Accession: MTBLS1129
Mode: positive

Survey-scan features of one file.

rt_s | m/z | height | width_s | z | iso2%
394 | 621.299 | 1.3e4 | 7 | 1 | 65
394 | 411.094 | 1.2e4 | 3 | 1 | 25
394 | 342.336 | 1.1e4 | 3 | - | -
394 | 533.387 | 1.0e4 | 32 | - | -
394 | 510.356 | 3.2e4 | 6 | 1 | -
394 | 143.996 | 1.2e4 | 31 | - | -
394 | 452.373 | 2.8e4 | 3 | 1 | 4
394 | 563.296 | 7.0e3 | 6 | - | -
394 | 326.377 | 5.5e3 | 3 | - | -
395 | 239.966 | 5.0e3 | 3 | - | -
395 | 427.308 | 5.4e3 | 1 | - | -
396 | 512.309 | 5.5e3 | 4 | 2 | -
396 | 427.304 | 5.6e3 | 24 | - | -
397 | 440.409 | 1.0e4 | 3 | 1 | -
397 | 414.357 | 2.0e4 | 3 | 1 | 6
397 | 243.644 | 1.1e4 | 5 | 2 | -
397 | 520.232 | 5.7e3 | 4 | - | -
397 | 464.703 | 2.2e4 | 3 | 1 | -
397 | 292.300 | 1.5e4 | 4 | 1 | -
397 | 464.818 | 6.4e3 | 3 | - | -
397 | 483.787 | 6.4e3 | 2 | 2 | -
397 | 565.256 | 6.2e3 | 5 | 1 | -
397 | 310.310 | 5.5e3 | 5 | 1 | -
398 | 530.359 | 3.2e4 | 3 | 1 | -
398 | 483.286 | 1.2e4 | 3 | 2 | -
398 | 482.234 | 1.1e4 | 4 | - | -
398 | 270.609 | 8.9e3 | 4 | - | -
398 | 443.246 | 8.7e3 | 5 | - | -
398 | 441.205 | 7.0e3 | 5 | - | -
398 | 273.667 | 2.7e4 | 4 | 2 | -
398 | 272.659 | 8.1e3 | 3 | 2 | -
398 | 525.313 | 6.0e3 | 3 | 2 | -
398 | 507.362 | 8.8e3 | 3 | - | -
398 | 528.344 | 6.7e3 | 3 | - | -
399 | 293.662 | 2.8e4 | 3 | 2 | -
399 | 368.353 | 1.8e4 | 3 | - | -
399 | 253.633 | 9.0e3 | 4 | - | -
399 | 490.290 | 7.7e3 | 3 | - | -
400 | 736.483 | 7.3e3 | 4 | 1 | -
400 | 594.307 | 5.5e3 | 3 | 1 | -
401 | 274.656 | 2.4e4 | 3 | 2 | -
401 | 399.768 | 6.3e3 | 8 | 1 | -
401 | 142.976 | 1.9e4 | 31 | - | -
401 | 692.458 | 7.5e3 | 4 | 1 | -
402 | 722.504 | 6.2e3 | 5 | - | -
402 | 360.363 | 5.2e3 | 4 | - | -
402 | 394.349 | 5.3e3 | 5 | - | -
403 | 350.325 | 2.7e4 | 3 | 1 | -
403 | 349.294 | 2.2e4 | 3 | - | -
403 | 151.096 | 9.4e3 | 4 | - | -
403 | 343.222 | 6.7e3 | 4 | 1 | -
403 | 394.355 | 6.2e3 | 4 | - | -
403 | 243.644 | 5.5e3 | 4 | 2 | -
403 | 464.532 | 3.1e4 | 4 | 1 | -
404 | 228.233 | 1.8e4 | 3 | - | -
404 | 443.245 | 5.4e3 | 6 | - | -
404 | 678.477 | 8.1e3 | 5 | 1 | -
404 | 426.357 | 1.0e4 | 3 | - | -
404 | 648.434 | 6.0e3 | 5 | - | -
404 | 245.635 | 5.6e3 | 4 | 2 | -
404 | 634.451 | 1.0e4 | 4 | - | -
404 | 474.293 | 5.3e3 | 5 | - | -
405 | 399.774 | 6.4e3 | 3 | - | -
406 | 167.012 | 8.7e3 | 31 | - | -
406 | 590.427 | 1.1e4 | 5 | 1 | -
406 | 604.407 | 5.4e3 | 4 | 1 | -
407 | 494.321 | 1.7e4 | 5 | 1 | -
407 | 546.400 | 9.9e3 | 5 | 1 | -
407 | 255.945 | 7.0e3 | 24 | - | -
408 | 534.390 | 6.9e3 | 4 | 1 | -
408 | 394.267 | 5.3e3 | 3 | 1 | -
408 | 560.381 | 4.9e3 | 5 | 1 | -
408 | 536.371 | 2.1e4 | 4 | - | -
408 | 502.372 | 6.3e3 | 5 | 1 | -
409 | 463.301 | 5.5e3 | 5 | - | -
409 | 644.376 | 1.3e4 | 5 | 1 | 8
409 | 537.349 | 1.0e4 | 2 | - | -
409 | 472.395 | 6.6e3 | 3 | 1 | -
409 | 239.966 | 5.2e3 | 6 | - | -
409 | 110.008 | 1.2e4 | 30 | - | -
409 | 184.002 | 7.4e3 | 22 | - | -
409 | 472.402 | 5.7e3 | 3 | - | -
410 | 665.462 | 5.7e3 | 9 | - | -
410 | 419.276 | 5.5e3 | 5 | - | -
410 | 360.362 | 1.8e4 | 3 | 1 | -
411 | 428.584 | 2.9e4 | 2 | 1 | -
411 | 474.295 | 8.8e3 | 3 | 1 | -
411 | 245.635 | 8.7e3 | 4 | - | -
411 | 125.084 | 6.7e3 | 9 | - | -
411 | 450.356 | 1.7e4 | 3 | 1 | -
411 | 574.387 | 6.4e3 | 3 | 1 | -
412 | 324.289 | 6.4e3 | 3 | 1 | -
412 | 346.272 | 5.5e3 | 3 | - | -
413 | 520.273 | 1.1e4 | 4 | 1 | -
413 | 504.307 | 2.7e4 | 3 | 1 | -
413 | 260.641 | 2.2e4 | 5 | - | -
413 | 477.227 | 9.3e3 | 3 | - | -
413 | 285.241 | 9.7e3 | 3 | 1 | -
414 | 476.369 | 5.9e3 | 2 | 1 | -
414 | 353.268 | 1.0e4 | 3 | - | -
414 | 375.249 | 1.2e4 | 5 | 1 | -
414 | 184.073 | 6.5e3 | 2 | - | -
415 | 104.106 | 2.8e4 | 4 | 1 | -
415 | 281.662 | 2.7e4 | 3 | 2 | -
415 | 255.942 | 4.9e3 | 2 | - | -
415 | 608.324 | 7.0e3 | 4 | 1 | -
415 | 312.364 | 6.7e3 | 3 | - | -
415 | 229.139 | 5.3e3 | 31 | - | -
416 | 140.998 | 1.3e4 | 61 | - | -
416 | 400.380 | 5.1e3 | 3 | 1 | -
416 | 115.963 | 8.3e3 | 63 | - | -
417 | 399.769 | 8.5e3 | 16 | - | -
417 | 225.911 | 9.8e3 | 30 | 1 | -
417 | 184.002 | 7.1e3 | 5 | - | -
417 | 255.945 | 5.6e3 | 6 | - | -
417 | 217.104 | 6.0e3 | 22 | - | -
418 | 478.327 | 1.1e4 | 5 | 1 | -
418 | 185.114 | 6.5e3 | 30 | - | -
418 | 688.520 | 7.8e3 | 4 | 1 | 10
418 | 309.203 | 6.8e3 | 4 | - | -
419 | 480.404 | 1.0e4 | 4 | 1 | -
419 | 627.534 | 5.3e3 | 31 | - | -
419 | 413.268 | 5.4e3 | 6 | 1 | -
419 | 508.339 | 8.6e3 | 4 | 1 | -
419 | 234.040 | 5.5e3 | 19 | - | -
420 | 387.206 | 2.5e4 | 3 | 1 | -
420 | 325.233 | 5.3e3 | 2 | - | -
420 | 644.493 | 1.1e4 | 3 | 1 | -
420 | 191.617 | 8.6e3 | 3 | 2 | -
420 | 441.186 | 7.6e3 | 3 | - | -
420 | 180.110 | 5.3e3 | 3 | - | -
420 | 367.320 | 5.2e3 | 4 | - | -
420 | 448.292 | 1.2e4 | 3 | - | -
420 | 171.102 | 1.1e4 | 4 | - | -
420 | 628.383 | 7.0e3 | 4 | 1 | -
420 | 425.426 | 5.5e3 | 2 | - | -
420 | 754.528 | 4.9e3 | 2 | - | -
421 | 198.939 | 1.3e4 | 1 | - | -
421 | 338.343 | 9.5e3 | 2 | - | -
421 | 725.555 | 3.3e4 | 2 | 1 | 14
421 | 411.761 | 2.4e4 | 2 | - | -
421 | 566.277 | 2.1e4 | 3 | 1 | -
421 | 808.579 | 1.8e4 | 3 | - | -
421 | 780.551 | 1.8e4 | 3 | - | -
421 | 550.386 | 1.5e4 | 3 | 1 | -
421 | 572.367 | 1.0e4 | 2 | - | -
421 | 529.253 | 7.8e3 | 3 | - | -
421 | 804.552 | 7.4e3 | 2 | 1 | -
421 | 588.257 | 7.0e3 | 4 | - | -
421 | 302.615 | 6.4e3 | 4 | - | -
421 | 832.582 | 6.3e3 | 10 | 1 | -
421 | 867.540 | 6.1e3 | 2 | 1 | -
421 | 828.548 | 6.0e3 | 3 | - | -
421 | 778.538 | 5.8e3 | 3 | 1 | -
421 | 271.984 | 5.6e3 | 3 | - | -
421 | 538.245 | 2.8e4 | 4 | 1 | 39
421 | 273.166 | 1.5e4 | 2 | - | -
421 | 600.469 | 1.2e4 | 3 | 1 | -
421 | 760.927 | 7.1e3 | 3 | 2 | -
421 | 512.284 | 6.7e3 | 3 | 2 | -
421 | 583.266 | 6.5e3 | 4 | 1 | -
421 | 443.250 | 6.2e3 | 16 | - | -
421 | 270.144 | 5.9e3 | 5 | - | -
421 | 279.612 | 5.1e3 | 4 | - | -
421 | 940.535 | 5.1e3 | 4 | 1 | -
422 | 461.264 | 3.6e4 | 4 | 1 | 7
422 | 310.309 | 3.4e4 | 3 | - | -
422 | 504.534 | 2.3e4 | 3 | - | -
422 | 483.945 | 1.7e4 | 3 | - | -
422 | 464.534 | 1.7e4 | 3 | - | -
422 | 518.256 | 1.5e4 | 4 | 1 | -
422 | 421.271 | 1.4e4 | 10 | 1 | -
422 | 985.616 | 1.3e4 | 3 | 1 | 24
422 | 500.246 | 1.1e4 | 4 | - | -
422 | 493.811 | 9.4e3 | 3 | 1 | -
422 | 520.774 | 9.0e3 | 4 | - | -
422 | 290.138 | 8.4e3 | 5 | - | -
422 | 459.218 | 5.3e3 | 4 | - | -
422 | 963.640 | 3.5e4 | 3 | 1 | 12
422 | 424.769 | 5.8e3 | 4 | - | -
422 | 432.783 | 7.2e3 | 3 | 2 | -
422 | 252.649 | 6.2e3 | 4 | 2 | -
422 | 556.442 | 1.1e4 | 4 | 1 | -
422 | 541.296 | 1.0e4 | 3 | 2 | -
422 | 781.951 | 6.3e3 | 3 | 2 | -
422 | 500.799 | 6.3e3 | 4 | - | -
422 | 491.795 | 5.4e3 | 4 | 2 | -
422 | 370.366 | 5.3e3 | 4 | - | -
423 | 514.333 | 2.1e4 | 3 | 2 | -
423 | 184.072 | 1.3e4 | 5 | - | -
423 | 531.308 | 1.1e4 | 3 | 2 | -
423 | 273.674 | 1.1e4 | 3 | - | -
423 | 627.470 | 1.7e4 | 2 | 1 | -
423 | 526.173 | 1.6e4 | 2 | - | -
423 | 273.670 | 1.1e4 | 2 | 1 | -
423 | 445.794 | 6.0e3 | 3 | - | -
423 | 177.955 | 5.1e3 | 6 | - | -
423 | 546.779 | 2.8e4 | 3 | - | -
423 | 646.278 | 1.9e4 | 4 | 1 | 19
423 | 530.378 | 1.2e4 | 3 | - | -
